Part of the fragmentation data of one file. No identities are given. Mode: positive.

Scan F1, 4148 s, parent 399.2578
strong (>30%): 79.055 90.092 95.085 107.086 109.100 130.988 133.102 282.197 335.294 353.145

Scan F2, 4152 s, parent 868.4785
strong (>30%): 548.241 566.248
medium (5-30%): 104.106 484.120 516.308 547.251 565.239 789.896 822.429 868.466

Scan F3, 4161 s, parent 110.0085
strong (>30%): 68.983
medium (5-30%): 67.041 82.071
weak (<5%): 55.933

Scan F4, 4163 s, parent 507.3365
strong (>30%): 104.106 184.072
medium (5-30%): 100.113 105.106 135.113 162.947 166.061 185.071 447.342 448.237

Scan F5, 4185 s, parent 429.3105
strong (>30%): 429.315
medium (5-30%): 43.018 60.081 95.085 122.060 165.089 165.161 175.077 184.071 319.257

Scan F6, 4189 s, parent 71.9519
strong (>30%): 42.034 44.050 56.049 57.058 71.953
medium (5-30%): 43.042 55.959

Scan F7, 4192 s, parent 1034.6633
strong (>30%): 542.321
medium (5-30%): 104.107 516.307 520.337 543.320

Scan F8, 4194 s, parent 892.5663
strong (>30%): 542.319
medium (5-30%): 483.242 542.257 543.133 543.328 697.809 837.911 851.915
weak (<5%): 852.414 860.928

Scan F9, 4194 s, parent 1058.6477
strong (>30%): 1058.646
medium (5-30%): 104.107 542.320 798.977
weak (<5%): 534.351 539.307 539.815 543.318 799.475 1054.587

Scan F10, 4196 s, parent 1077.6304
strong (>30%): 542.322 558.294 1061.645 1062.653 1077.626
medium (5-30%): 146.979 543.327 758.902 1025.625 1059.144

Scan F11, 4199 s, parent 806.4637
strong (>30%): 104.106 184.073 520.338 521.341
medium (5-30%): 502.329 677.361
weak (<5%): 86.097 420.048 574.265 697.245

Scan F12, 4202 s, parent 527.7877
strong (>30%): 104.107 184.072
medium (5-30%): 59.073 240.100 337.275 464.313 479.207 480.213 502.328 520.337

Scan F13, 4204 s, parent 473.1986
strong (>30%): 455.184
medium (5-30%): 58.073 85.099 192.956 235.194 319.191 456.185 473.192
weak (<5%): 88.046 162.039

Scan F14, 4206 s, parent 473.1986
strong (>30%): 455.184
medium (5-30%): 119.083 121.098 136.932 192.956 210.963 319.192 330.154 399.159 399.234

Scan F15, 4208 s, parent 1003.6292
strong (>30%): 504.305 542.321 566.321 567.323
medium (5-30%): 104.109 184.074 482.323 505.308 953.583 978.230

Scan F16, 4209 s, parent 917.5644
strong (>30%): 104.106 516.303 566.322
medium (5-30%): 86.098 358.270 457.229 494.320 567.332 710.803 876.916

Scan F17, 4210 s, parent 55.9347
strong (>30%): 55.935
medium (5-30%): 41.026
weak (<5%): 41.131 54.033

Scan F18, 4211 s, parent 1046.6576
strong (>30%): 544.337 545.341 566.319
medium (5-30%): 86.097 184.073 504.303 567.323 568.325
weak (<5%): 507.245 526.326

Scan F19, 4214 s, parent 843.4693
strong (>30%): 104.107 184.072 544.338 545.341
medium (5-30%): 526.324 546.345 598.258 701.356 843.466
weak (<5%): 86.097

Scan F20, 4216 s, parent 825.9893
strong (>30%): 542.320 566.321 567.321
medium (5-30%): 104.107 184.069 383.256 483.248 507.245 543.320 544.340

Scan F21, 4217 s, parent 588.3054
strong (>30%): 104.106 146.981 246.044 401.273 532.275 570.336 588.308
medium (5-30%): 271.028 360.169 533.268

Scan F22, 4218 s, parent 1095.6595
strong (>30%): 544.337 566.319 567.324 1095.651
medium (5-30%): 56.049 508.240 545.338 1057.758 1093.530 1094.061

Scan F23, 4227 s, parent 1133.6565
strong (>30%): 1133.653
medium (5-30%): 566.326 590.321
weak (<5%): 288.147 568.341 591.318 1093.297 1093.536 1129.056 1130.827

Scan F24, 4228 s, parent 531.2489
strong (>30%): 146.981 472.251 531.246
medium (5-30%): 86.096 195.000 326.275 362.275 385.273 407.253 471.246

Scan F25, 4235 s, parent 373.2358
strong (>30%): 355.263 373.233
medium (5-30%): 69.068 79.056 81.069 95.085 105.070 193.085 273.946 289.174

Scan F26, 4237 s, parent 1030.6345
strong (>30%): 548.273
medium (5-30%): 311.136 385.268 504.301 505.229 549.277 566.316 964.150 977.924
weak (<5%): 104.108

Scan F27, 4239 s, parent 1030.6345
strong (>30%): 548.273 566.322
medium (5-30%): 204.088 455.224 478.208 979.928 982.693 984.682 1013.918 1021.750

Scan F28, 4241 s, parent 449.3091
strong (>30%): 77.040 81.068 99.079 183.116 317.208 341.066 367.793 413.314 417.303 431.327

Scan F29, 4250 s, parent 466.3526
strong (>30%): 376.320 466.350
medium (5-30%): 67.055 113.095 264.234 324.220 325.265 366.142 430.337 448.355

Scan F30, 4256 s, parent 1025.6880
strong (>30%): 542.321 543.322
medium (5-30%): 104.107 520.338 544.324 1025.674 1025.702
weak (<5%): 146.978 940.657 983.123

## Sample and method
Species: Homo sapiens
MS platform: 6545 Q-TOF LC/MS
Title: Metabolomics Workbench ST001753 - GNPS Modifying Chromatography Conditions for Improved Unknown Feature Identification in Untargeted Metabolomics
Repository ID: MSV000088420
